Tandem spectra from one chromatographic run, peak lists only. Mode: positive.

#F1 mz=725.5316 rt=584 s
722.552 / 100
723.052 / 76
725.531 / 64
723.558 / 58
714.529 / 10
173.154 / 9
721.533 / 7
721.878 / 7
231.192 / 6
717.010 / 6
233.173 / 6
381.108 / 6
117.088 / 6
338.102 / 6
301.216 / 5
722.182 / 5
283.266 / 5
337.106 / 5

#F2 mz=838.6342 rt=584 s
838.635 / 100
835.710 / 40
309.280 / 19
680.621 / 17
117.091 / 15
173.155 / 13
310.281 / 13
836.572 / 12
834.692 / 11
836.625 / 11
837.074 / 11
836.711 / 11
227.201 / 11
662.605 / 9
485.335 / 9
233.176 / 8
311.280 / 8
307.172 / 8

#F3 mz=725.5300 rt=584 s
723.053 / 100
722.551 / 96
725.531 / 89
723.557 / 59
173.152 / 15
117.090 / 9
231.194 / 7
714.035 / 7
115.111 / 7
337.102 / 6
722.325 / 6
717.029 / 5
715.048 / 4
714.540 / 4
716.509 / 4
233.174 / 4
299.243 / 4
284.262 / 4

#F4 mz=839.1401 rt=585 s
839.136 / 100
173.152 / 25
115.108 / 20
117.090 / 19
541.114 / 16
231.200 / 15
311.295 / 14
835.714 / 14
270.253 / 14
310.279 / 13
836.655 / 12
309.282 / 11
312.289 / 11
523.371 / 11
835.438 / 11
227.196 / 10
837.599 / 10
289.235 / 10

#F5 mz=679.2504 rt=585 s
365.134 / 100
337.104 / 54
366.136 / 19
676.608 / 12
338.107 / 10
283.259 / 9
339.113 / 7
677.609 / 6
367.142 / 6
677.522 / 6
173.152 / 6
677.465 / 6
361.236 / 4
407.293 / 4
284.266 / 4
231.192 / 4
676.507 / 4
363.228 / 4

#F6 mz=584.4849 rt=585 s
549.449 / 100
550.451 / 62
209.115 / 36
567.456 / 17
283.265 / 16
365.135 / 16
552.480 / 14
221.155 / 13
110.068 / 12
191.116 / 11
107.084 / 11
338.103 / 11
97.067 / 11
239.160 / 10
121.099 / 10
125.058 / 10
133.098 / 10
139.081 / 10

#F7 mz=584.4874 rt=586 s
549.450 / 100
550.449 / 30
582.508 / 26
283.259 / 25
149.094 / 16
389.332 / 15
365.131 / 14
309.278 / 13
411.378 / 12
135.115 / 12
568.474 / 12
184.138 / 11
479.182 / 11
151.091 / 11
163.107 / 11
235.137 / 11
551.465 / 11
227.128 / 10

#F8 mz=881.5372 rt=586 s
881.536 / 100
177.089 / 22
878.742 / 14
309.275 / 11
337.311 / 10
374.149 / 9
378.193 / 8
317.171 / 7
377.198 / 7
310.281 / 7
878.584 / 7
155.145 / 7
399.178 / 7
546.237 / 6
860.570 / 6
169.119 / 6
539.431 / 6
599.289 / 6

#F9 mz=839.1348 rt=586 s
839.141 / 100
115.112 / 32
233.173 / 22
309.280 / 22
173.152 / 21
835.710 / 21
837.618 / 20
117.092 / 19
346.160 / 15
279.087 / 13
174.160 / 13
231.188 / 12
310.281 / 12
541.111 / 12
445.305 / 11
835.607 / 10
834.254 / 10
311.292 / 10

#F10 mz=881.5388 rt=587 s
881.537 / 100
177.090 / 19
309.274 / 17
878.724 / 17
879.680 / 16
879.727 / 14
546.234 / 11
878.595 / 9
338.317 / 9
323.290 / 8
392.173 / 8
846.646 / 7
879.596 / 7
345.133 / 7
877.592 / 7
435.913 / 6
151.109 / 6
337.103 / 6

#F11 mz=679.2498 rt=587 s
365.134 / 100
337.104 / 56
366.137 / 20
283.260 / 11
338.105 / 8
361.234 / 8
676.607 / 7
367.138 / 6
379.247 / 6
267.160 / 5
297.168 / 5
677.531 / 5
677.611 / 4
183.105 / 4
677.436 / 4
105.069 / 4
298.170 / 4
221.106 / 3

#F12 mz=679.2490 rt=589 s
365.134 / 100
337.103 / 57
366.139 / 26
338.106 / 14
283.261 / 6
676.600 / 5
361.237 / 5
297.168 / 4
379.248 / 4
677.439 / 4
267.159 / 4
284.265 / 3
173.149 / 3
237.154 / 3
367.142 / 3
363.254 / 3
675.520 / 2
285.279 / 2

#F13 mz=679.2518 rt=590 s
365.133 / 100
337.104 / 57
366.136 / 26
338.105 / 12
283.262 / 9
677.442 / 9
367.145 / 5
379.246 / 5
173.154 / 4
676.609 / 4
301.214 / 3
361.239 / 3
399.208 / 3
677.612 / 3
676.512 / 3
297.163 / 3
677.150 / 3
270.214 / 2

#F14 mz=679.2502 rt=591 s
365.135 / 100
337.103 / 42
366.137 / 21
338.107 / 9
367.142 / 4
283.262 / 4
676.609 / 4
677.519 / 3
677.437 / 2
677.614 / 2
141.113 / 2

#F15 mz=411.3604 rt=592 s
411.361 / 100
177.090 / 23
121.103 / 10
178.091 / 9
275.278 / 8
276.289 / 7
273.033 / 6
311.287 / 6
175.110 / 5
191.178 / 5
353.883 / 5
128.064 / 5
139.986 / 5
107.083 / 5
395.369 / 5
108.087 / 5
148.090 / 5
197.074 / 5

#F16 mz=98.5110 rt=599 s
90.006 / 100
95.950 / 33

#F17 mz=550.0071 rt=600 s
526.991 / 100
538.498 / 78
527.486 / 31
539.503 / 27
115.958 / 20
527.990 / 20
508.984 / 16
453.944 / 16
529.491 / 16
337.099 / 15
537.506 / 12
517.976 / 12
540.497 / 11
538.998 / 11
338.100 / 10
545.968 / 10
526.001 / 10
113.959 / 9

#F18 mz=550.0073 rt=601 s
538.500 / 100
526.990 / 97
539.001 / 28
527.492 / 24
539.498 / 21
115.957 / 19
536.996 / 18
337.102 / 17
529.502 / 15
526.492 / 13
528.983 / 10
527.989 / 10
133.968 / 9
267.998 / 9
537.496 / 9
540.482 / 9
508.983 / 8
525.994 / 8

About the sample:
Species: Homo sapiens
Instrument: maXis
Material: skin swab
Dataset: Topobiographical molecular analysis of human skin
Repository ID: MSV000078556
